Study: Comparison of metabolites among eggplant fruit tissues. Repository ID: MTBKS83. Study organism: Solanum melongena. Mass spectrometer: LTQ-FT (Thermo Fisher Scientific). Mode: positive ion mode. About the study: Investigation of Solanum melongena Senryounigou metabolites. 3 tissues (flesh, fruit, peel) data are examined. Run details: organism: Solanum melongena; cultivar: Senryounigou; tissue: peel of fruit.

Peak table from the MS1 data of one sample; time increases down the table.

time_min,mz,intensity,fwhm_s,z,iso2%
0.66,235.181,1.1e4,11,-,-
1.16,235.180,1.6e4,17,1,-
1.82,235.180,5.3e3,13,1,-
1.92,811.419,6.6e3,177,-,-
1.97,1118.725,1.0e4,183,1,18
1.97,380.032,5.4e3,58,-,-
1.97,1102.704,4.9e3,183,1,19
2.07,810.416,1.2e4,183,2,-
2.07,376.038,8.8e3,186,1,73
2.12,235.180,6.7e3,49,-,-
2.17,609.281,2.0e4,222,1,-
2.27,1101.700,7.1e3,186,-,-
2.68,380.032,4.3e3,96,-,-
3.24,235.180,5.7e3,59,-,-
3.71,235.181,5.4e3,28,-,-
4.23,235.180,5.3e3,62,-,-
4.79,562.338,8.1e3,25,2,-
4.83,265.015,1.5e4,19,-,-
4.83,266.016,6.2e3,19,-,-
4.86,192.062,1.1e4,11,-,-
4.90,192.063,4.6e3,19,-,-
4.93,197.041,9.9e3,15,-,-
4.93,266.017,6.0e3,13,-,-
4.93,192.062,5.8e3,19,-,-
5.00,197.042,6.1e3,15,-,-
5.21,810.416,7.3e3,17,1,-
5.21,1101.700,5.2e3,17,1,30
5.41,1139.654,3.3e4,23,1,27
5.41,1139.699,4.7e3,34,1,-
5.45,1139.615,5.3e3,23,1,-
5.49,710.655,2.1e4,16,1,37
5.49,628.692,1.1e4,16,-,-
5.49,794.617,9.1e3,14,1,85
5.49,544.730,8.6e3,16,-,-
5.49,962.539,7.1e3,14,1,91
5.49,878.578,5.5e3,12,-,-
5.49,206.886,5.0e3,16,-,-
5.49,753.635,5.0e3,14,-,-
5.49,880.577,4.6e3,12,-,-
5.53,542.731,8.6e3,16,-,-
5.53,376.807,4.5e3,18,-,-
5.57,458.770,1.7e4,18,-,-
5.57,626.693,9.6e3,16,-,-
5.57,460.768,7.2e3,16,-,-
5.57,292.845,5.0e3,16,-,-
5.60,290.847,1.5e4,18,-,-
5.60,206.886,7.5e3,9,-,-
5.87,399.145,8.9e3,7,-,-
5.90,293.146,5.4e4,9,1,-
5.90,147.076,1.4e4,9,-,-
5.90,293.140,7.7e3,9,-,-
5.90,489.193,7.2e3,11,-,-
6.09,258.110,2.5e4,11,-,-
6.09,258.113,6.9e3,9,-,-
6.09,258.115,4.3e3,9,-,-
6.16,490.177,5.9e3,9,-,-
6.19,325.113,1.5e5,11,1,1
6.19,325.106,2.5e4,11,1,-
6.19,649.218,2.1e4,6,-,-
6.19,702.266,7.6e3,11,-,-
6.19,487.166,5.6e3,8,-,-
6.19,326.120,4.8e3,8,-,-
6.19,342.139,4.7e3,6,-,-
6.23,162.555,5.7e3,8,-,-
6.42,1139.654,8.7e3,23,1,-
6.42,293.063,6.7e3,9,-,-
6.46,723.196,1.8e4,12,1,7
6.46,381.085,6.3e3,17,-,-
6.46,1065.312,5.9e3,12,-,-
6.46,381.089,4.7e3,17,-,-
6.50,381.079,4.1e4,17,1,6
6.50,702.267,1.7e4,12,1,-
6.50,360.150,1.6e4,17,1,-
6.54,264.071,7.0e3,15,-,-
6.66,385.135,7.5e3,10,-,-
6.71,624.199,5.8e3,10,-,-
6.71,607.172,4.4e3,10,-,-
6.71,645.130,4.3e3,13,-,-
6.79,571.236,6.9e3,8,-,-
6.93,621.188,3.5e4,8,-,-
6.93,638.216,1.6e4,10,-,-
6.93,659.144,1.5e4,10,1,-
7.25,235.180,5.2e3,26,-,-
7.44,380.032,4.8e3,183,-,-
7.49,1139.655,1.1e4,105,1,27
7.54,235.181,5.4e3,72,1,-
10.80,235.181,4.3e3,19,-,-
11.16,380.032,4.2e3,75,-,-
11.51,235.181,5.0e3,25,-,-
11.61,1102.704,6.5e3,389,-,-
11.70,380.032,4.2e3,63,1,15
11.88,235.180,4.6e3,28,-,-
11.93,810.416,1.3e4,618,-,-
12.02,1238.786,4.4e3,14,1,-
12.21,284.099,1.5e4,12,-,-
12.40,286.092,4.6e3,12,-,-
12.40,1119.729,4.4e3,285,-,-
12.84,286.092,1.1e4,12,-,-
13.04,235.181,6.2e3,65,-,-
13.24,1118.726,7.0e3,285,-,-
13.33,235.181,5.8e3,54,1,-
13.76,251.139,1.0e4,11,-,-
14.04,906.268,6.8e3,11,1,-
14.37,235.180,6.6e3,32,-,-
14.37,380.032,4.9e3,129,1,-
14.42,220.118,6.2e3,10,-,-
14.66,251.137,1.9e4,19,1,-
14.66,252.142,1.1e4,11,-,-
14.69,251.139,9.0e4,11,1,-
14.69,251.134,2.1e4,11,1,-
14.69,501.271,2.0e4,9,1,-
14.69,251.141,1.9e4,11,1,-
14.69,251.131,1.4e4,14,1,-
14.69,251.132,1.3e4,11,1,-
14.69,1139.653,1.1e4,34,-,-
14.69,125.568,5.9e3,9,-,-
14.69,1351.830,5.5e3,11,1,-
15.07,811.419,5.7e3,444,-,-
15.11,235.144,7.1e4,12,1,-
15.11,469.281,3.2e4,10,-,-
15.11,235.146,1.5e4,12,-,-
15.11,235.140,1.2e4,12,-,-
15.11,235.141,8.9e3,12,-,-
15.11,469.318,4.6e3,12,-,-
15.33,609.281,2.0e4,631,-,-
15.37,267.170,6.2e3,11,-,-
15.37,380.032,5.5e3,89,-,-
15.60,660.171,9.6e3,11,-,-
15.60,235.180,7.5e3,92,-,-
15.65,265.154,5.4e3,8,-,-
15.69,298.097,1.2e4,10,-,-
15.73,265.155,1.9e4,12,-,-
15.73,355.102,9.3e3,17,1,-
15.77,448.194,1.5e4,12,-,-
15.77,376.038,8.9e3,439,-,-
15.77,345.118,5.4e3,12,-,-
15.77,609.266,5.0e3,12,-,-
15.93,236.147,8.8e3,10,-,-
15.93,117.571,7.7e3,7,-,-
15.93,478.226,4.9e3,24,2,-
15.97,235.144,1.9e5,12,1,-
15.97,469.281,6.3e4,9,1,-
15.97,235.140,3.7e4,9,1,-
15.97,235.146,3.2e4,9,1,-
15.97,236.148,2.1e4,12,-,-
15.97,469.266,9.0e3,9,-,-
16.01,235.141,3.0e4,12,1,-
16.01,469.318,8.2e3,12,-,-
16.01,117.571,7.5e3,9,-,-
16.01,117.572,4.4e3,9,-,-
16.08,617.235,6.6e3,10,1,-
16.13,543.713,5.8e3,19,2,-
16.21,205.097,7.2e3,13,-,-
16.25,472.245,1.7e4,15,-,-
16.25,1185.379,1.7e4,10,1,23
16.38,1118.724,5.2e3,30,-,-
16.43,235.180,7.9e3,22,-,-
16.47,810.918,1.1e4,621,-,-
16.55,265.159,2.6e4,11,1,-
16.55,132.576,1.0e4,6,-,-
16.55,603.218,5.1e3,19,-,-
16.58,265.154,2.6e5,9,1,-
16.58,265.150,4.3e4,9,-,-
16.58,265.157,4.1e4,11,1,-
16.58,529.303,3.6e4,9,-,-
16.58,266.158,1.7e4,9,-,-
16.58,132.576,7.9e3,13,-,-
16.58,513.356,5.3e3,9,-,-
16.62,132.577,5.7e3,11,-,-
16.73,502.255,2.0e4,21,1,-
16.73,840.319,1.8e4,34,1,12
16.73,610.284,5.6e3,453,-,-
16.77,1185.381,7.8e3,24,1,28
16.81,822.309,1.1e4,48,-,-
16.95,823.312,4.2e3,29,-,-
17.07,237.126,7.1e3,10,-,-
17.07,603.219,4.8e3,10,-,-
17.10,474.260,2.1e5,10,1,2
17.10,474.268,3.3e4,8,1,13
17.10,237.129,1.0e4,8,-,-
17.10,235.180,8.9e3,37,-,-
17.10,237.128,8.6e3,8,-,-
17.10,475.248,5.5e3,8,-,-
17.13,408.180,6.5e3,6,-,-
17.13,829.797,6.4e3,14,-,-
17.13,690.998,6.3e3,12,3,-
17.13,374.145,4.8e3,10,-,-
17.17,472.245,2.1e4,21,-,-
17.17,829.397,1.6e4,12,-,-
17.17,829.196,1.5e4,12,-,-
17.17,829.597,9.6e3,10,-,-
17.17,691.164,7.9e3,14,3,-
17.17,828.796,6.0e3,8,-,-
17.17,1036.243,4.6e3,8,-,-
17.17,344.228,4.2e3,10,-,-
17.20,828.996,9.0e3,12,-,-
17.20,380.032,6.2e3,32,-,-
17.20,469.245,5.8e3,10,-,-
17.27,378.036,7.5e3,13,-,-
17.30,177.549,7.8e3,9,-,-
